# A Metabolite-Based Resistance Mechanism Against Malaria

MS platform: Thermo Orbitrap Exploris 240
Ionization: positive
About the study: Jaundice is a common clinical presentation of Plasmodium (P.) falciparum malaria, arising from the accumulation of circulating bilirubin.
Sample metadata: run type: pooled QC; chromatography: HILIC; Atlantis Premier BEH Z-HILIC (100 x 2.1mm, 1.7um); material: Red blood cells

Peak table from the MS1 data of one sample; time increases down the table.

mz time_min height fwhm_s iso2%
838.7757 14.72 3.3e5 6 -
799.9976 14.72 2.1e5 4 -
802.2073 14.72 1.7e5 3 -
797.8425 14.72 1.5e5 6 -
779.4258 14.72 1.5e5 18 -
723.1923 14.72 1.3e5 6 -
849.1620 14.72 1.1e5 12 -
887.0548 14.72 1.1e5 10 -
688.4107 14.72 8.7e4 7 -
840.7219 14.73 1.7e5 15 -
688.4567 14.73 1.3e5 5 -
759.1497 14.73 1.2e5 32 -
798.6844 14.73 9.6e4 9 -
757.4517 14.75 6.1e5 24 -
840.0545 14.75 1.6e5 17 -
795.2080 14.75 1.2e5 12 -
847.6601 14.75 7.0e4 7 -
721.3832 14.76 3.7e5 5 -
794.4732 14.76 1.8e5 5 -
756.9509 14.76 1.5e5 15 -
890.1171 14.76 1.5e5 8 -
798.4212 14.76 1.3e5 21 -
843.1660 14.76 1.1e5 10 -
849.0506 14.76 9.8e4 9 -
887.7601 14.76 9.5e4 6 -
889.1184 14.76 9.4e4 17 -
885.7961 14.76 7.2e4 6 -
794.6289 14.78 1.9e5 13 -
793.9462 14.78 1.5e5 6 -
796.0514 14.78 1.3e5 14 -
839.7763 14.78 1.3e5 11 -
801.3658 14.78 8.9e4 8 -
849.1082 14.78 7.7e4 9 -
427.0946 14.80 4.4e5 6 -
431.1017 14.80 2.8e5 6 -
798.3146 14.80 2.3e5 15 -
845.8306 14.80 1.5e5 7 -
794.0508 14.80 1.5e5 12 -
801.1019 14.80 7.5e4 6 -
847.8293 14.80 7.5e4 7 -
793.8397 14.80 7.3e4 7 -
888.2326 14.81 2.6e5 6 -
893.5266 14.81 2.2e5 14 -
843.1091 14.81 1.8e5 8 -
779.7002 14.81 1.8e5 12 -
893.7029 14.81 1.2e5 17 -
794.9981 14.81 1.2e5 6 -
850.1087 14.81 1.1e5 8 -
882.5208 14.81 1.1e5 8 -
758.1010 14.81 1.1e5 14 -
845.0521 14.81 9.6e4 9 -
890.2912 14.81 9.2e4 21 -
894.2302 14.83 2.5e5 6 -
721.0488 14.83 1.9e5 16 -
887.9975 14.83 1.6e5 25 -
759.0995 14.83 1.4e5 22 -
799.7352 14.83 1.3e5 13 -
888.8802 14.83 1.2e5 20 -
885.6863 14.83 1.1e5 10 -
836.3310 14.83 1.1e5 18 -
779.6084 14.83 1.1e5 6 -
846.1065 14.83 1.1e5 7 -
844.8300 14.83 8.9e4 7 -
798.0535 14.84 2.6e5 6 -
799.6839 14.84 2.4e5 6 -
839.4982 14.84 1.7e5 24 -
892.2925 14.84 1.7e5 6 -
893.6430 14.84 1.1e5 15 -
886.6432 14.84 8.6e4 5 -
837.8299 14.84 8.6e4 9 -
836.2213 14.84 8.5e4 9 -
847.1077 14.86 1.7e5 10 -
889.0588 14.86 1.2e5 15 -
893.5862 14.86 1.1e5 14 -
795.4191 14.86 1.0e5 10 -
894.7013 14.86 9.4e4 7 -
840.4987 14.87 5.7e5 6 -
892.3514 14.87 2.0e5 9 -
802.4186 14.87 1.9e5 15 -
837.2194 14.87 1.6e5 6 -
837.2764 14.87 1.3e5 6 -
755.0993 14.87 1.2e5 11 -
794.3665 14.87 1.1e5 7 -
843.6107 14.89 4.8e5 12 -
721.5257 14.89 1.8e5 21 -
799.8919 14.89 1.8e5 17 -
797.7373 14.89 1.6e5 31 -
893.7591 14.89 1.2e5 18 -
796.6313 14.89 9.9e4 16 -
842.7767 14.90 2.1e5 17 -
838.0518 14.90 1.8e5 10 -
839.8877 14.90 1.5e5 8 -
813.0562 14.90 1.3e5 13 -
894.5841 14.90 1.2e5 14 -
887.4087 14.90 1.2e5 10 -
793.8937 14.90 1.2e5 6 -
894.5244 14.90 1.1e5 17 -
888.7033 14.90 9.4e4 10 -
800.6297 14.90 8.3e4 6 -
843.3869 14.92 3.1e5 25 -
688.5926 14.92 2.1e5 4 -
805.7410 14.92 1.8e5 6 -
805.7932 14.92 1.3e5 6 -
210.1096 14.92 1.1e5 83 -
836.4405 14.92 1.1e5 11 -
898.7015 14.92 1.0e5 13 -
896.2891 14.92 9.3e4 6 -
885.3515 14.92 9.2e4 8 -
758.2512 14.92 8.8e4 12 -
844.9973 14.92 7.0e4 8 -
756.5004 14.93 2.3e5 8 -
798.9990 14.93 2.3e5 15 -
893.8770 14.93 2.1e5 11 -
839.1089 14.93 2.1e5 16 -
891.3532 14.93 1.9e5 10 -
850.3363 14.93 1.9e5 25 -
838.2751 14.93 1.5e5 5 -
892.7034 14.93 1.4e5 4 -
887.2902 14.93 1.4e5 6 -
858.2253 14.93 1.3e5 8 -
805.5294 14.93 1.2e5 10 -
889.1781 14.93 1.1e5 10 -
794.2626 14.93 1.1e5 15 -
836.3826 14.93 1.0e5 10 -
839.7208 14.93 1.0e5 18 -
757.7021 14.95 1.9e5 23 -
754.3468 14.95 1.7e5 14 -
802.5769 14.95 1.7e5 6 -
839.1652 14.95 1.6e5 19 -
805.6869 14.96 2.4e5 6 -
793.9975 14.96 2.1e5 15 -
888.8221 14.96 1.2e5 18 -
890.2328 14.96 9.9e4 14 -
845.1644 14.96 8.5e4 5 -
779.7910 14.96 8.3e4 9 -
794.1025 14.98 2.1e5 11 -
838.4429 14.98 1.9e5 9 -
838.3301 14.98 1.7e5 6 -
892.7609 14.98 1.2e5 11 -
836.4968 14.98 1.2e5 16 -
754.9997 14.98 1.0e5 5 -
802.0497 14.98 9.7e4 12 -
395.1224 14.98 7.8e4 4 -
845.1078 14.98 7.8e4 11 -
882.4643 14.98 6.9e4 7 -
891.8209 15.00 2.1e5 18 -
844.6634 15.00 1.9e5 23 -
839.3843 15.00 1.7e5 6 -
896.7601 15.00 1.7e5 13 -
894.1109 15.01 2.0e5 6 -
844.0552 15.01 2.0e5 7 -
723.1924 15.01 1.9e5 6 -
795.9988 15.01 1.9e5 17 -
794.8407 15.01 1.8e5 14 -
844.8869 15.01 1.3e5 12 -
800.4726 15.01 1.0e5 7 -
756.4500 15.03 1.4e5 7 -
894.4066 15.03 1.4e5 17 -
798.5787 15.03 1.1e5 10 -
793.7369 15.03 1.1e5 7 -
759.7997 15.03 1.0e5 8 -
721.4304 15.04 3.7e5 12 -
798.1575 15.04 2.3e5 18 -
797.6838 15.04 2.1e5 7 -
802.2078 15.04 2.1e5 12 -
850.0557 15.04 1.7e5 10 -
795.4740 15.04 1.6e5 6 -
754.3974 15.04 1.4e5 6 -
779.6997 15.04 1.3e5 13 -
805.7918 15.04 1.3e5 21 -
794.1566 15.04 1.2e5 13 -
721.5738 15.04 1.1e5 12 -
792.2629 15.04 8.4e4 9 -
793.0503 15.04 7.9e4 6 -
847.8306 15.04 7.2e4 13 -
850.5028 15.06 1.9e5 30 -
887.5279 15.06 1.5e5 7 -
795.8933 15.06 1.5e5 8 -
802.1540 15.06 1.4e5 7 -
839.8881 15.06 1.2e5 12 -
800.3658 15.06 1.1e5 15 -
886.6447 15.06 1.1e5 8 -
805.4749 15.06 1.0e5 8 -
891.2348 15.07 4.4e5 9 -
840.3874 15.07 3.7e5 11 -
891.7036 15.07 2.8e5 7 -
843.2199 15.07 2.6e5 13 -
844.7187 15.07 1.7e5 27 -
850.1124 15.07 1.7e5 28 -
896.8190 15.07 1.6e5 10 -
837.7741 15.07 1.3e5 7 -
839.8318 15.07 1.2e5 7 -
837.0514 15.09 1.8e5 13 -
857.2677 15.09 1.8e5 31 -
888.4682 15.09 1.6e5 34 -
887.1723 15.09 1.3e5 19 -
795.2613 15.09 1.2e5 5 -
802.6280 15.09 9.6e4 5 -
887.2309 15.10 1.7e5 30 -
888.3500 15.10 1.5e5 27 -
